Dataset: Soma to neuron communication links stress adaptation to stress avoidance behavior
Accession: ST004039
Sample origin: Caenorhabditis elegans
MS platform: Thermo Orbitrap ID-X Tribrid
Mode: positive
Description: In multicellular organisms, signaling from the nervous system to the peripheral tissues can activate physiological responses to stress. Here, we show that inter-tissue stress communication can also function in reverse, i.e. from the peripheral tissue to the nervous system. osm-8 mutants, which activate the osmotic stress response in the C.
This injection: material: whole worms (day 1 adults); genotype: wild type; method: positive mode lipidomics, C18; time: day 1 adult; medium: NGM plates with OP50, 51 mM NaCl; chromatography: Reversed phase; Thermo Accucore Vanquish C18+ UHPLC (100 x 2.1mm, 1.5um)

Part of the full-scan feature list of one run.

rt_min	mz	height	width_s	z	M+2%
16.71	832.6860	3.5e5	6	-	-
16.71	623.6201	1.8e5	9	-	-
16.74	766.5979	1.7e6	8	1	12
16.74	820.6935	1.7e6	14	1	5
16.74	842.6626	7.8e5	9	1	18
16.74	794.6291	6.6e5	6	1	-
16.74	589.5185	3.4e5	8	-	-
16.74	807.6245	3.0e5	6	-	-
16.74	771.5533	2.7e5	6	-	-
16.74	817.6083	2.3e5	9	-	-
16.74	782.5674	2.2e5	6	-	-
16.74	782.6067	2.2e5	6	1	-
16.76	746.6059	1.8e6	8	1	12
16.76	540.5351	1.1e6	8	1	-
16.76	849.7057	8.5e5	8	1	-
16.76	822.6416	2.1e5	8	1	-
16.79	1492.1673	8.4e5	8	1	-
16.79	1488.1719	7.3e5	8	1	60
16.79	782.6496	5.9e5	6	1	-
16.79	662.5720	5.5e5	8	1	-
16.79	706.5749	5.4e5	8	1	-
16.79	878.6636	4.1e5	8	1	-
16.79	845.7192	3.2e5	8	1	23
16.81	786.6363	4.4e5	9	1	-
16.81	833.7107	3.8e5	9	1	-
16.81	762.6365	2.8e5	8	-	-
16.81	1486.1552	2.3e5	8	1	-
16.81	777.6489	2.0e5	8	1	-
16.84	754.5718	1.3e6	12	1	-
16.84	548.5038	6.9e5	6	1	-
16.84	770.6059	4.7e5	8	-	-
16.84	874.7003	4.1e5	8	1	-
16.84	875.7325	2.7e5	8	1	-
16.84	848.6850	1.9e5	6	-	-
16.84	591.5710	1.9e5	8	-	-
16.87	839.6607	9.6e5	11	1	14
16.87	716.5826	4.2e5	8	1	-
16.87	721.5072	2.1e5	44	1	-
16.87	652.5511	1.8e5	23	1	-
16.87	744.6132	1.8e5	9	-	-
16.89	854.6645	6.8e5	11	1	20
16.89	798.6010	6.0e5	6	1	-
16.92	674.5718	2.1e6	6	1	-
16.92	745.6215	5.6e5	8	1	-
16.92	702.6032	4.2e5	6	-	-
16.92	808.5828	1.9e5	6	-	-
16.94	436.3421	2.0e6	154	-	-
16.94	678.6033	7.0e5	6	-	-
16.94	678.5667	6.8e5	11	1	-
16.94	655.5274	6.6e5	6	1	-
16.94	748.5849	5.1e5	6	1	-
16.94	706.5981	3.6e5	8	1	-
16.94	877.7449	3.3e5	6	-	-
16.94	784.6215	2.6e5	6	-	-
16.97	380.2279	3.3e5	195	-	-
16.97	796.6236	3.2e5	6	-	-
16.99	624.5927	1.0e6	6	1	-
16.99	824.6164	8.9e5	8	1	-
16.99	1155.0476	5.0e5	6	1	-
16.99	606.5820	4.9e5	6	-	-
16.99	598.5406	4.9e5	6	-	-
16.99	866.6630	4.1e5	8	1	-
16.99	290.1599	3.0e5	353	-	-
16.99	740.5567	1.9e5	6	-	-
16.99	1476.1709	1.7e5	15	-	-
17.02	643.5272	1.4e6	9	1	-
17.02	1131.9715	1.0e6	6	1	-
17.02	666.6033	9.8e5	9	1	11
17.02	577.4802	6.2e5	6	-	-
17.02	339.2891	5.9e5	8	1	-
17.02	523.5450	5.3e5	6	-	-
17.02	780.5876	4.7e5	9	1	-
17.02	621.5451	2.3e5	6	-	-
17.02	845.7103	2.2e5	6	-	-
17.02	659.4834	1.9e5	6	1	-
17.02	641.5542	1.6e5	9	-	-
17.04	612.5562	1.7e6	9	1	-
17.04	788.6526	8.2e5	8	1	18
17.04	742.5980	7.2e5	6	1	-
17.04	775.6322	5.6e5	8	1	-
17.04	617.5115	4.8e5	9	1	-
17.04	754.5976	2.4e5	8	-	-
17.07	756.6132	9.3e5	6	1	-
17.07	746.6082	6.6e5	6	-	-
17.07	582.5819	3.6e5	8	-	-
17.07	800.6165	2.9e5	8	1	-
17.09	1059.6473	1.6e6	6	1	31
17.09	626.5144	7.5e5	8	-	-
17.09	654.5455	6.5e5	6	-	-
17.09	367.3359	4.7e5	6	1	-
17.09	656.6189	4.0e5	6	-	-
17.09	640.5517	3.2e5	11	-	-
17.09	668.5825	1.6e5	8	-	-
17.12	662.5719	2.1e6	6	1	-
17.12	796.5825	3.7e5	9	-	-
17.12	770.6062	3.0e5	9	1	-
17.12	612.5921	2.9e5	8	-	-
17.12	650.6084	2.4e5	8	-	-
17.12	603.5340	2.2e5	9	-	-
17.12	826.6341	2.0e5	6	-	-
17.12	577.5188	1.6e5	8	-	-
17.17	616.5641	6.0e5	8	1	-
17.17	681.6865	4.7e5	8	1	-
17.17	652.5511	4.4e5	8	1	-
17.17	644.5611	4.3e5	6	-	-
17.20	842.6628	1.9e6	9	1	16
17.20	576.5714	1.9e6	6	1	-
17.20	1368.1756	1.4e6	8	1	48
17.20	789.6842	1.3e6	9	1	17
17.20	1218.1674	6.8e5	5	-	-
17.20	812.6164	6.7e5	8	1	-
17.20	652.6356	6.1e5	6	1	-
17.20	766.5717	5.4e5	9	1	-
17.20	624.5583	4.2e5	9	-	-
17.20	1488.1728	3.9e5	6	1	59
17.20	1398.1865	3.4e5	6	1	-
17.20	639.6401	3.2e5	6	-	-
17.20	1240.1484	2.2e5	6	-	-
17.22	804.6475	1.4e6	9	1	18
17.22	1270.1600	1.2e6	6	1	27
17.22	725.7128	9.1e5	6	1	-
17.22	664.5875	7.7e5	9	1	-
17.22	627.6126	6.9e5	6	-	-
17.22	783.6819	6.1e5	6	-	-
17.22	697.6822	3.2e5	8	-	-
17.22	695.6652	3.1e5	6	-	-
17.22	651.5559	2.8e5	6	-	-
17.22	588.5689	2.5e5	6	-	-
17.22	681.6499	2.1e5	6	-	-
17.22	408.2228	2.0e5	53	-	-
17.22	683.6661	2.0e5	6	-	-
17.25	770.6867	1.8e6	8	1	15
17.25	676.5872	9.9e5	8	1	-
17.25	788.6526	4.9e5	9	-	-
17.25	686.5925	4.7e5	14	1	-
17.27	819.6950	4.8e5	9	1	-
17.27	669.5666	2.7e5	8	-	-
17.27	714.6239	2.1e5	14	-	-
17.27	704.6189	1.9e5	8	-	-
17.27	691.5487	1.6e5	8	-	-
17.30	698.6656	8.4e5	6	1	-
17.30	726.6971	3.9e5	6	-	-
17.30	694.5982	3.0e5	8	-	-
17.30	824.6164	2.9e5	6	1	-
17.32	782.7232	6.1e5	6	1	-
17.32	666.5667	5.5e5	8	-	-
17.32	823.6661	4.8e5	6	1	-
17.32	678.5989	3.1e5	6	-	-
17.32	650.6085	2.8e5	11	-	-
17.32	553.5918	2.7e5	8	-	-
17.35	784.7389	1.5e6	6	1	-
17.35	638.5718	1.5e6	8	1	-
17.35	753.6711	9.1e5	6	1	-
17.35	794.6080	8.2e5	6	1	-
17.35	717.6010	4.9e5	6	-	-
17.35	798.7546	4.8e5	6	1	-
17.35	834.7098	4.8e5	14	1	-
17.35	525.5606	4.2e5	6	1	-
17.35	1411.2861	3.7e5	5	1	-
17.35	700.6810	2.7e5	9	-	-
17.35	666.6041	2.5e5	9	-	-
17.35	572.5248	2.4e5	8	-	-
17.35	756.7081	2.4e5	6	-	-
17.35	721.6209	2.1e5	14	-	-
17.37	796.6654	1.8e6	8	1	14
17.37	859.7343	1.2e6	8	1	-
17.37	836.6581	9.0e5	8	1	17
17.37	770.6057	6.0e5	8	1	-
17.37	863.7208	4.6e5	6	-	-
17.37	818.6292	3.6e5	9	-	-
17.37	520.3115	1.7e5	192	-	-
17.40	747.5531	5.0e5	5	-	-
17.40	892.6783	4.0e5	6	1	-
17.40	716.5823	3.7e5	6	-	-
17.40	594.5820	3.3e5	8	-	-
17.40	450.2698	1.9e5	107	-	-
17.42	626.5719	1.6e6	9	1	-
17.42	539.5398	1.4e6	6	-	-
17.42	646.5769	8.7e5	6	-	-
17.42	804.6474	6.6e5	9	1	-
17.42	437.3455	5.4e5	154	-	-
17.42	629.5509	4.8e5	6	-	-
17.42	584.5978	4.5e5	6	-	-
17.42	631.5272	3.9e5	8	1	-
17.42	732.6135	3.3e5	14	1	-
17.42	628.5512	2.5e5	6	-	-
17.42	654.6033	2.5e5	6	-	-
17.45	830.6632	1.9e6	9	1	15
17.45	704.5823	7.0e5	14	1	-
17.45	853.6761	4.3e5	8	1	-
17.45	449.3376	1.9e5	55	1	-
17.47	784.7387	1.4e6	6	1	-
17.47	719.6158	1.4e6	6	1	-
17.47	413.2662	7.2e5	30	-	-
17.47	868.6799	5.2e5	8	1	-
17.47	654.5667	4.4e5	8	-	-
17.47	822.5980	3.0e5	8	-	-
17.47	582.5820	2.0e5	8	-	-
17.47	771.7264	1.5e5	11	-	-
17.50	846.7022	2.2e6	8	1	-
